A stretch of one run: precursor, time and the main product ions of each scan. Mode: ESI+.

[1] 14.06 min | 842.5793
M/Z: 825.5888 824.8083 824.1977 798.6478 796.6041 785.7781 784.2565 782.7093 781.6845 779.6212 760.5895 759.9816 757.4310 755.8986 706.2620 659.5997 541.9223 486.2446
Abundance: 8.4 12.9 25.4 15.5 8.3 7.6 22.5 8.7 21.6 11.4 12.0 11.4 100.0 7.2 6.8 7.8 8.9 8.5

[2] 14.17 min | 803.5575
M/Z: 782.3502 585.5515 516.3241 464.1970 445.3745 371.1596 317.7457 282.8526 221.1815 220.1781 220.0413 219.1746 203.1390 185.0777 184.0735
Abundance: 2.4 3.0 2.8 2.5 2.8 2.9 2.5 2.3 15.7 74.8 2.5 100.0 2.9 9.1 97.3

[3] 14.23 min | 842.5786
M/Z: 825.1210 824.4169 801.1014 784.4154 783.5872 782.6291 774.9705 760.3321 757.6654 702.5177 683.6262 659.7142 502.3441 500.4034 463.5058 395.0043 309.2957 287.2736
Abundance: 39.9 72.1 18.6 43.0 100.0 46.7 19.3 67.3 70.8 13.3 17.4 24.3 14.8 19.2 13.5 25.9 13.5 13.5

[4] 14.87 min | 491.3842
M/Z: 483.4831 482.8768 474.3189 473.3698 460.3852 447.2011 433.3170 432.2737 431.2749 422.9260 419.6840 409.0637 407.3079 406.1162 371.3257 341.6998 287.2877 239.2811
Abundance: 22.8 100.0 9.9 12.4 3.2 11.5 14.3 5.3 11.2 2.9 3.2 3.8 6.2 3.6 4.3 7.9 4.1 4.0

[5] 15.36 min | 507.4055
M/Z: 499.4179 489.4900 472.2820 471.1321 467.9913 465.3987 449.3343 448.3468 447.3499 439.1535 425.0815 395.2686 385.2010 384.0179 371.2541 313.3343 283.1576 153.2013
Abundance: 45.8 100.0 17.2 22.4 29.9 55.2 67.6 54.3 93.0 26.7 70.0 40.6 13.6 20.0 17.9 19.2 30.1 30.2

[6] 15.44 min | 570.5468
M/Z: 553.5276 552.6752 514.5690 469.5065 371.3700 272.3289 226.2823 225.1976 163.1939 158.1292 151.1992 149.1294 137.1637 135.1354 125.1278 123.1497 121.1504
Abundance: 6.6 3.0 3.0 2.7 3.7 100.0 2.0 50.7 2.4 4.0 5.2 5.7 4.3 8.1 3.9 5.8 4.0

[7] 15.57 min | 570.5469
M/Z: 514.3370 513.4077 496.5644 328.3478 272.2996 271.3185 254.2786 225.2103 207.1907 172.2171 163.1944 158.1560 151.1687 149.1169 137.0888 135.1067 123.0798 121.0467
Abundance: 15.1 2.8 12.8 14.2 100.0 8.4 21.2 43.6 4.1 3.1 2.5 3.7 3.8 5.7 4.9 9.7 5.6 4.7

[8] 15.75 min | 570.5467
M/Z: 514.5107 496.5715 328.3080 272.2635 271.3009 254.2480 225.1456 207.2345 163.0558 158.1209 153.1100 151.1447 149.0368 137.0507 135.0660 125.1371 123.0693 121.0062
Abundance: 3.3 13.5 14.2 100.0 8.1 20.6 50.2 4.5 3.2 3.8 3.9 3.6 6.4 5.5 9.0 3.0 5.3 4.7

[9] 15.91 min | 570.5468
M/Z: 514.5120 496.5339 328.3524 272.2761 254.2612 225.1782 207.1774 172.1902 163.1157 158.1714 153.0766 151.1268 149.1035 137.0986 135.0910 125.0730 123.1067 121.0438
Abundance: 2.8 11.9 13.6 100.0 21.9 45.7 4.7 4.0 3.6 3.2 2.6 3.5 6.3 5.4 9.2 2.2 5.3 5.2

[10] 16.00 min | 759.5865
M/Z: 759.5756 742.0065 721.5554 707.6948 706.5258 703.7533 701.7142 700.5492 699.6206 677.6171 675.1799 635.5586 618.7223 576.7715 504.0985 503.3578 430.2606 184.0987
Abundance: 100.0 30.1 21.9 15.9 18.5 45.2 34.2 70.9 15.0 19.4 16.5 75.9 29.2 18.4 15.2 15.7 16.3 16.9

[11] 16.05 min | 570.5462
M/Z: 514.5574 496.5208 328.3186 272.3062 271.3023 254.2776 253.3023 225.1861 207.1932 172.2061 163.1407 151.0945 149.0888 137.0633 135.0855 125.1251 123.0602 121.1412
Abundance: 2.7 12.0 12.3 100.0 7.3 18.8 2.8 47.4 4.7 3.7 2.4 3.7 5.7 5.4 9.8 2.8 6.4 3.5

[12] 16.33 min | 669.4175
M/Z: 669.4203 652.2118 651.4232 640.4810 612.0225 611.3523 583.4017 571.4583 545.6058 544.6238 536.6215 523.4385 517.8725 497.1873 452.4486 369.1888 339.1000 303.1464
Abundance: 50.6 3.5 15.1 3.4 3.3 100.0 4.0 5.0 15.0 11.8 4.2 4.8 5.4 3.1 5.1 3.2 4.4 3.9

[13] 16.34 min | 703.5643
M/Z: 685.5668 684.6285 185.9987 185.0061 184.0062
Abundance: 10.7 5.2 9.2 26.5 100.0

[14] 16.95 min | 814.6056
M/Z: 755.4608 703.3529 633.6629 631.4700 609.4886 571.6800 366.6966 195.8890 184.0736 166.9087 152.0913 146.9819 133.0596 121.0669
Abundance: 12.0 2.9 3.1 100.0 18.3 2.9 3.1 3.4 47.5 3.0 3.0 50.5 2.6 2.6

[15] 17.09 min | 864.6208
M/Z: 847.7891 846.7352 828.6968 806.6672 805.7350 804.5574 779.6238 722.8137 712.2430 681.5013 679.6184 667.6635 641.0399 604.5186 541.8795
Abundance: 4.5 5.0 3.6 100.0 4.2 2.8 23.6 2.3 2.3 4.8 2.7 17.4 2.0 3.1 2.4

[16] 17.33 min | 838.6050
M/Z: 808.9316 804.7175 803.7352 802.6849 780.6677 779.6030 778.6022 698.6519 686.4429 655.5632 653.6577 573.7188 558.3560 528.4097 502.4248 500.4304 478.3536 476.3678
Abundance: 4.6 6.4 11.0 6.1 83.8 23.3 100.0 6.7 3.8 5.3 86.0 4.1 3.9 5.7 4.7 5.3 5.1 5.5

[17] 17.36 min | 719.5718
M/Z: 701.5779 595.4778 184.0101
Abundance: 16.3 21.1 100.0

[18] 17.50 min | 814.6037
M/Z: 756.6350 754.7720 673.6743 672.7889 629.6144 628.6018 627.6290 502.4500
Abundance: 97.3 2.2 17.2 2.2 100.0 17.4 13.9 5.4

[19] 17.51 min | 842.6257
M/Z: 828.7389 806.7039 805.6251 804.5903 802.6852 784.6748 783.5813 782.6274 771.5349 745.7483 659.5232 600.4084 518.3989 502.3578 464.2075
Abundance: 2.1 3.0 35.5 100.0 2.2 26.2 8.5 3.4 6.3 2.6 3.4 4.9 3.5 3.7 3.7

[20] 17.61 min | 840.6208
M/Z: 823.6894 822.8196 805.6321 804.7326 796.9734 794.5710 782.7000 781.5380 780.5942 758.5854 657.5406 655.6234 654.4584 627.5815 599.5153 503.2859 502.3843 500.4310
Abundance: 5.7 6.5 9.3 12.4 6.2 13.8 50.0 100.0 39.7 11.4 36.9 38.5 6.7 6.5 18.9 6.5 9.7 11.2

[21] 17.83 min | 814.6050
M/Z: 631.4133 629.5430 628.5361 502.3099 500.3094 478.3274 385.1820 343.3112 342.3094 341.3048 279.9494 261.9391 234.8600 203.1797 184.0735 146.9824 105.0708 95.0854
Abundance: 2.4 18.3 2.8 2.4 3.3 3.6 2.3 4.4 12.3 9.6 10.5 6.3 2.3 3.7 100.0 2.5 2.3 4.4

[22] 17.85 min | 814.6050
M/Z: 796.6765 771.2209 756.6636 755.6736 754.5724 673.7111 629.6077 628.6565 627.5836
Abundance: 3.3 2.4 61.6 8.6 9.2 3.9 100.0 19.3 11.8

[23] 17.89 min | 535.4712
M/Z: 526.8860 461.5037 309.2881 265.2069 253.2153 209.1626 191.1447 179.1076 153.0500 151.0838 149.0942 139.0949 137.0896 135.0734 125.0738 123.0143 121.0233 111.0457
Abundance: 8.4 15.2 4.3 13.4 70.6 100.0 24.4 3.9 3.5 7.3 6.9 3.9 9.1 23.1 4.3 11.9 21.9 4.0

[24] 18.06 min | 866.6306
M/Z: 848.6975 829.6913 828.6725 809.3281 808.6704 807.6989
Abundance: 4.2 3.9 11.6 2.6 100.0 11.1

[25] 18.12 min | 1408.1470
M/Z: 888.6958 887.7280 886.8296 886.2181 718.6718 717.6679 705.6255 704.6738 703.7654 686.6675 685.6934 367.1828
Abundance: 18.6 78.1 47.8 6.9 3.7 3.7 21.1 100.0 96.8 3.6 2.9 2.0

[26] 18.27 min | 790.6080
M/Z: 732.5465 649.5201 610.5985 184.0280
Abundance: 100.0 16.1 3.4 14.4

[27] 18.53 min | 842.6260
M/Z: 820.5212 745.4726 622.4857 621.4830 600.4138 599.5095 588.0476 526.3301 522.7700 479.7514 478.3153 457.0139 389.3745 366.0081 313.2788 294.9174 184.0737 146.9814
Abundance: 19.0 10.2 9.9 41.3 6.9 13.5 5.9 7.7 5.8 6.1 6.3 5.6 5.5 5.7 7.7 6.0 100.0 12.8

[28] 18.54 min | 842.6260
M/Z: 805.5572 804.5599 784.6390 783.6685 782.7941 745.6043 605.5934 184.0533
Abundance: 33.9 100.0 97.9 22.9 2.8 4.7 2.5 5.5

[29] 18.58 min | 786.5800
M/Z: 645.4858 187.0814 186.0780 185.0772 184.0736 125.0000
Abundance: 2.9 5.8 33.9 37.1 100.0 4.2

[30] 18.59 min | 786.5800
M/Z: 743.5654 645.5443 187.0842 186.0653 185.0746 184.0715
Abundance: 6.7 5.7 5.1 30.4 38.9 100.0

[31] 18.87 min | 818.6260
M/Z: 781.6509 780.6125 760.6492 759.6499 184.0145
Abundance: 6.2 27.9 42.0 10.7 100.0

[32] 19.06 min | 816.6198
M/Z: 799.6388 797.8209 786.6519 758.5893 757.3861 688.1529 675.5732 674.9030 663.8973 631.6605 550.4144 526.3908 506.3654 505.3586 504.3162 503.3914 502.3245 183.9870
Abundance: 46.6 6.3 5.0 67.2 12.6 8.0 87.3 53.0 6.8 15.9 17.9 13.9 8.9 13.6 34.6 11.9 14.9 100.0

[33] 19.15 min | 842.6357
M/Z: 783.4915 746.9377 732.2413 728.6890 724.8100 673.9546 659.5007 637.5254 412.0651 399.4012 309.1920 221.7525 209.7784 188.1629 184.0736 146.9816 126.8408 102.9973
Abundance: 11.0 5.0 5.4 6.3 5.0 5.3 100.0 14.1 6.4 5.4 5.2 4.6 4.9 6.2 87.7 33.4 4.8 6.5

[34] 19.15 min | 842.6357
M/Z: 785.3212 784.6789 783.5250 659.4799 657.7081 184.1437
Abundance: 2.1 92.2 100.0 18.2 2.9 2.1

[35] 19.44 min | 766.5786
M/Z: 626.4985 625.5797 527.3298 526.3477 480.3583 184.9552 184.0790
Abundance: 12.4 32.6 3.0 12.0 3.3 6.7 100.0

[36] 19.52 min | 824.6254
M/Z: 765.4706 553.6110 527.3275 470.9163 426.9519 416.2780 360.7425 292.8984 239.9833 225.2087 198.0891 191.2312 186.0781 185.0772 184.0732 162.9558
Abundance: 3.5 3.3 3.5 3.1 2.9 2.9 3.2 3.0 2.7 4.1 15.5 2.8 6.7 21.5 100.0 5.9

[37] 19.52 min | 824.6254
M/Z: 807.5514 806.5593 794.7358 789.6299 767.2036 766.5494 765.5606 764.7019 689.0135 683.3599 671.3336 641.6494 625.5468 528.4935 462.3849 198.0849 185.0410 184.0712
Abundance: 4.2 2.8 2.3 2.1 2.0 100.0 70.9 13.7 3.0 3.6 5.2 3.9 4.3 3.2 2.5 2.6 3.7 13.5

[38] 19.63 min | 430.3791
M/Z: 430.3808 387.3265 205.1226 165.0911 164.0835
Abundance: 100.0 0.8 6.0 27.6 17.5

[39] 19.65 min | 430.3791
M/Z: 415.4188 412.3563 411.3663 402.3544 401.3638 387.3509 219.0648 206.0471 205.1000 191.1545 177.0700 166.0752 165.0744 164.0747 163.1135 149.0853 136.0726 121.0157
Abundance: 2.9 4.7 7.1 3.0 7.3 21.5 6.2 2.7 75.5 4.1 5.2 8.9 100.0 70.4 8.1 3.0 6.2 2.9

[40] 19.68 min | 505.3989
M/Z: 498.0948 497.4334 496.8110 488.3821 487.4072 483.1270 459.4308 447.2410 446.2440 445.3815 400.0034 370.8001 133.0574
Abundance: 6.2 30.3 100.0 8.8 16.8 2.3 2.0 2.1 3.0 2.1 2.2 4.9 2.4

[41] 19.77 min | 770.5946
M/Z: 185.9923 184.9133 184.0966
Abundance: 2.6 17.9 100.0

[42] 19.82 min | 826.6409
M/Z: 826.6501 808.5503 795.6024 768.5361 767.5078 766.6445 764.7083 685.4636 643.5159 641.4037 627.6107 587.6700 532.4511 464.5029 463.3679 462.3943 185.1206 183.9888
Abundance: 21.6 10.5 7.9 74.1 100.0 5.1 7.0 5.0 13.0 7.5 10.9 4.0 4.7 7.0 4.6 20.4 4.0 14.6

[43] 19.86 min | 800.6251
M/Z: 771.6587 770.9955 756.5320 742.5620 741.6030 740.8474 659.6696 611.6966 585.6177 508.6172 490.3798 488.3948 465.4888 464.4520 185.9951 185.0179 184.0136
Abundance: 11.9 17.5 3.1 16.7 10.3 3.2 2.5 3.2 2.5 2.7 7.2 2.1 2.2 10.1 4.4 19.9 100.0

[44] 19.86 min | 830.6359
M/Z: 827.7126 771.5580 770.5405 647.5635 646.5515 625.5145 611.4882 504.3422 445.2691 432.9571 423.2235 301.3313 185.0769 184.0734 146.9821 124.9998 123.0646 104.1070
Abundance: 2.4 11.2 2.6 47.6 6.5 3.6 2.3 7.1 14.0 2.8 4.2 2.4 12.4 100.0 20.6 2.5 2.3 7.6

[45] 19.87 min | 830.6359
M/Z: 812.7388 795.7338 794.6135 791.6243 790.6518 772.6055 771.5806 770.9038 647.6295 526.4215 504.2830 423.2654 184.1118
Abundance: 2.6 2.2 9.5 4.7 4.9 21.0 100.0 9.1 14.4 4.7 21.6 2.8 8.8

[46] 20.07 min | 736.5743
M/Z: 186.0780 185.0772 184.0736 125.0000
Abundance: 10.0 24.5 100.0 2.5

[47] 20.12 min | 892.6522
M/Z: 874.8399 834.6795 833.6304 832.7462 761.7446 760.6594
Abundance: 5.6 100.0 12.2 2.7 36.8 6.7

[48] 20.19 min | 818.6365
M/Z: 760.6209 759.6105 758.5615 184.0283
Abundance: 100.0 18.7 2.7 17.2

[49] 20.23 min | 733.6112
M/Z: 715.7031 186.0767 185.0809 184.0695
Abundance: 13.7 9.2 28.2 100.0

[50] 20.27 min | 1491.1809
M/Z: 943.6846 774.6588 760.6477 745.7239 731.6877 731.0725 713.6306
Abundance: 100.0 9.0 79.7 3.4 49.8 3.3 2.1

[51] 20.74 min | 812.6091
M/Z: 753.5198 752.5309 751.6263 628.5774 185.0166 183.9995
Abundance: 2.7 43.1 9.9 6.7 10.6 100.0

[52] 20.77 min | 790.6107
M/Z: 187.0813 186.0779 185.0771 184.0735 124.9998
Abundance: 7.5 35.9 39.0 100.0 2.7

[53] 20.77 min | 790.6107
M/Z: 187.0385 186.0320 185.0271 184.0430
Abundance: 5.4 32.2 39.2 100.0

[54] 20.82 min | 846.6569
M/Z: 846.6553 828.7333 809.6383 808.6433 788.6746 787.6461 663.5772 413.2990 184.0621
Abundance: 2.2 2.1 27.2 100.0 42.8 26.8 6.4 2.1 40.3

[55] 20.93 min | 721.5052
M/Z: 597.6492 596.9620 580.6143 575.4120 483.3610 281.3185 280.3185 185.2177 184.0212
Abundance: 5.1 4.9 6.3 2.7 2.2 10.0 24.8 5.1 100.0

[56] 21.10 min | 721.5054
M/Z: 186.0779 185.0772 184.0735 124.9998
Abundance: 14.2 27.2 100.0 2.7

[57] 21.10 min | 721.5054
M/Z: 597.5332 480.3777 479.3755 186.0406 185.0434 184.0435
Abundance: 2.1 4.4 3.8 15.6 29.9 100.0

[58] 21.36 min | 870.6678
M/Z: 842.0622 840.2886 730.5392 639.7700 606.6942 525.7654 485.0964 457.9359 401.8478 400.4793 345.1681 297.9987 184.0733 170.1774 149.1711 125.8755 123.8745 111.0129
Abundance: 6.2 6.8 6.3 6.0 6.6 6.6 5.9 6.5 5.8 6.7 5.9 4.8 100.0 5.6 5.6 5.8 5.1 5.2

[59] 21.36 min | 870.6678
M/Z: 852.9360 840.9075 824.8010 812.6943 811.7029 810.7377 786.6749 751.5933 721.5514 687.6707 574.5120 506.4762 184.1588
Abundance: 2.5 2.3 2.6 100.0 33.2 4.6 2.4 3.0 2.3 2.8 2.9 2.7 4.9

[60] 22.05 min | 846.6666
M/Z: 789.9034 787.5635 730.0317 708.6657 693.6524 663.5541 584.8267 559.4837 547.0178 444.3225 405.1933 403.4742 208.7848 184.0734 174.8905 153.1619 146.9824 94.9688
Abundance: 6.0 10.2 5.7 7.0 6.9 7.7 7.1 6.7 5.8 5.6 6.4 5.9 5.3 100.0 5.2 6.6 14.1 5.6

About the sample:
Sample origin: Homo sapiens
Mass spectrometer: LTQ Velos ETD
Method: LC-MS/MS lipidomics positive mode
Material: blood plasma
Clinical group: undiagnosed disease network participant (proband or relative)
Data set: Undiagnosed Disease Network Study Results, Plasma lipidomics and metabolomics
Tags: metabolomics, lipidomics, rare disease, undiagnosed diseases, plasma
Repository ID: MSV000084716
